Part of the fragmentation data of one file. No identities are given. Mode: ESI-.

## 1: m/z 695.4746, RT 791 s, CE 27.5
│ m/z │ height │
│ 98.3338 │ 37 │
│ 115.9207 │ 100 │
│ 158.9753 │ 45 │

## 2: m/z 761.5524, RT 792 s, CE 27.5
│ m/z │ height │
│ 61.9883 │ 100 │
│ 78.9590 │ 1 │
│ 140.0120 │ 1 │
│ 196.0371 │ 1 │
│ 255.2328 │ 13 │
│ 283.2424 │ 3 │
│ 327.2322 │ 3 │

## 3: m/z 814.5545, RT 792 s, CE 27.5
│ m/z │ height │
│ 98.3336 │ 13 │
│ 112.9856 │ 100 │
│ 279.2332 │ 20 │

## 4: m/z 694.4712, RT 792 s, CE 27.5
│ m/z │ height │
│ 115.9207 │ 100 │
│ 158.9753 │ 55 │

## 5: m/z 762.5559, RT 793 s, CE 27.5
│ m/z │ height │
│ 61.9883 │ 100 │
│ 255.2327 │ 9 │
│ 279.2326 │ 4 │
│ 303.2336 │ 6 │

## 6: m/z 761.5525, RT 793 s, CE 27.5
│ m/z │ height │
│ 59.0138 │ 5 │
│ 61.9883 │ 18 │
│ 78.9590 │ 10 │
│ 96.9696 │ 1 │
│ 122.0011 │ 1 │
│ 140.0118 │ 11 │
│ 152.9957 │ 1 │
│ 177.1648 │ 1 │
│ 191.1804 │ 1 │
│ 196.0379 │ 8 │
│ 229.1960 │ 6 │
│ 249.1856 │ 1 │
│ 255.2328 │ 100 │
│ 283.2430 │ 28 │
│ 327.2328 │ 28 │
│ 452.2781 │ 4 │

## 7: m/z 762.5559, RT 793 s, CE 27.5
│ m/z │ height │
│ 61.9883 │ 100 │
│ 255.2327 │ 9 │
│ 303.2321 │ 7 │

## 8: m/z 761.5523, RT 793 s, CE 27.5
│ m/z │ height │
│ 61.9882 │ 100 │
│ 255.2327 │ 4 │
│ 283.2433 │ 2 │
│ 327.2335 │ 2 │

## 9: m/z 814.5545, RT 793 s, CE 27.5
│ m/z │ height │
│ 112.9857 │ 100 │
│ 283.2643 │ 47 │
│ 284.2670 │ 40 │

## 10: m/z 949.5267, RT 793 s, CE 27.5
│ m/z │ height │
│ 98.3335 │ 20 │
│ 112.9857 │ 100 │

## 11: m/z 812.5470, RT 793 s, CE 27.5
│ m/z │ height │
│ 68.9956 │ 8 │
│ 78.9590 │ 15 │
│ 112.9857 │ 100 │
│ 152.9956 │ 21 │
│ 188.8878 │ 3 │
│ 206.9557 │ 3 │
│ 283.2643 │ 28 │
│ 305.2483 │ 7 │
│ 419.2531 │ 4 │

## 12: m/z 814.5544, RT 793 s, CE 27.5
│ m/z │ height │
│ 78.9589 │ 11 │
│ 112.9857 │ 100 │
│ 284.2672 │ 10 │

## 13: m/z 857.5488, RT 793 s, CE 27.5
│ m/z │ height │
│ 100.9336 │ 2 │
│ 113.9262 │ 13 │
│ 115.9207 │ 100 │
│ 156.9811 │ 8 │
│ 158.9754 │ 53 │

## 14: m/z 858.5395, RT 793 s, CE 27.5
│ m/z │ height │
│ 100.9334 │ 3 │
│ 115.9207 │ 100 │
│ 116.9279 │ 2 │
│ 158.9754 │ 64 │
│ 159.9765 │ 1 │

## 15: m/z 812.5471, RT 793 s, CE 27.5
│ m/z │ height │
│ 68.9958 │ 8 │
│ 78.9590 │ 3 │
│ 112.9857 │ 100 │
│ 152.9957 │ 4 │
│ 283.2633 │ 7 │
│ 284.2670 │ 1 │
│ 305.2467 │ 2 │

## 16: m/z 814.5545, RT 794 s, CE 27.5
│ m/z │ height │
│ 78.9589 │ 94 │
│ 98.3361 │ 100 │

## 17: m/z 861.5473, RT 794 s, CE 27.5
│ m/z │ height │
│ 115.9207 │ 100 │
│ 116.9208 │ 39 │
│ 117.9187 │ 40 │
│ 158.9754 │ 41 │
│ 159.9760 │ 27 │
│ 160.9747 │ 20 │

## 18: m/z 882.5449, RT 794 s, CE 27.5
│ m/z │ height │
│ 98.3350 │ 19 │
│ 112.9857 │ 100 │

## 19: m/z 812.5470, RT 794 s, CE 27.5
│ m/z │ height │
│ 68.9956 │ 10 │
│ 78.9591 │ 5 │
│ 112.9856 │ 100 │
│ 137.8719 │ 1 │
│ 152.9957 │ 4 │
│ 283.2641 │ 6 │
│ 305.2482 │ 2 │
│ 600.8074 │ 1 │

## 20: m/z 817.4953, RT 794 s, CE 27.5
│ m/z │ height │
│ 61.9883 │ 73 │
│ 116.9286 │ 100 │
│ 117.9289 │ 23 │

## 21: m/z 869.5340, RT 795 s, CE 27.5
│ m/z │ height │
│ 61.9883 │ 14 │
│ 98.3363 │ 6 │
│ 112.9857 │ 100 │
│ 113.9891 │ 5 │

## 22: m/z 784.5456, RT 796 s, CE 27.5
│ m/z │ height │
│ 84.0091 │ 100 │
│ 85.0042 │ 44 │
│ 303.2324 │ 27 │

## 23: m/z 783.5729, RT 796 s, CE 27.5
│ m/z │ height │
│ 84.0090 │ 100 │
│ 98.3358 │ 36 │

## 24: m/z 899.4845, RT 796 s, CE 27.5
│ m/z │ height │
│ 112.9854 │ 91 │
│ 255.2324 │ 100 │

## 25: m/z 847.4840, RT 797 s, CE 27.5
│ m/z │ height │
│ 61.9884 │ 100 │
│ 255.2317 │ 52 │

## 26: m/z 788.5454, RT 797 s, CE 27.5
│ m/z │ height │
│ 89.0244 │ 100 │
│ 98.3352 │ 4 │
│ 241.2173 │ 9 │
│ 279.2327 │ 28 │

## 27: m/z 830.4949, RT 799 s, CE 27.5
│ m/z │ height │
│ 61.9883 │ 32 │
│ 78.9590 │ 14 │
│ 129.9757 │ 14 │
│ 140.0117 │ 12 │
│ 196.0382 │ 8 │
│ 229.1959 │ 8 │
│ 255.2327 │ 100 │
│ 283.2431 │ 30 │
│ 327.2333 │ 31 │
│ 452.2820 │ 6 │

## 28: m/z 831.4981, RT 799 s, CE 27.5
│ m/z │ height │
│ 61.9881 │ 48 │
│ 68.9432 │ 62 │
│ 78.9589 │ 37 │
│ 255.2327 │ 100 │
│ 256.2366 │ 65 │
│ 328.2362 │ 38 │

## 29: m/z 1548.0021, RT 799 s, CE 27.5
│ m/z │ height │
│ 140.0117 │ 9 │
│ 196.0371 │ 7 │
│ 229.1940 │ 8 │
│ 255.2327 │ 100 │
│ 283.2433 │ 35 │
│ 327.2326 │ 42 │
│ 452.2780 │ 15 │
│ 762.5081 │ 55 │
│ 763.5088 │ 9 │

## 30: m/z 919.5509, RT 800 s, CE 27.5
│ m/z │ height │
│ 98.3343 │ 4 │
│ 112.9856 │ 100 │
│ 113.9889 │ 4 │
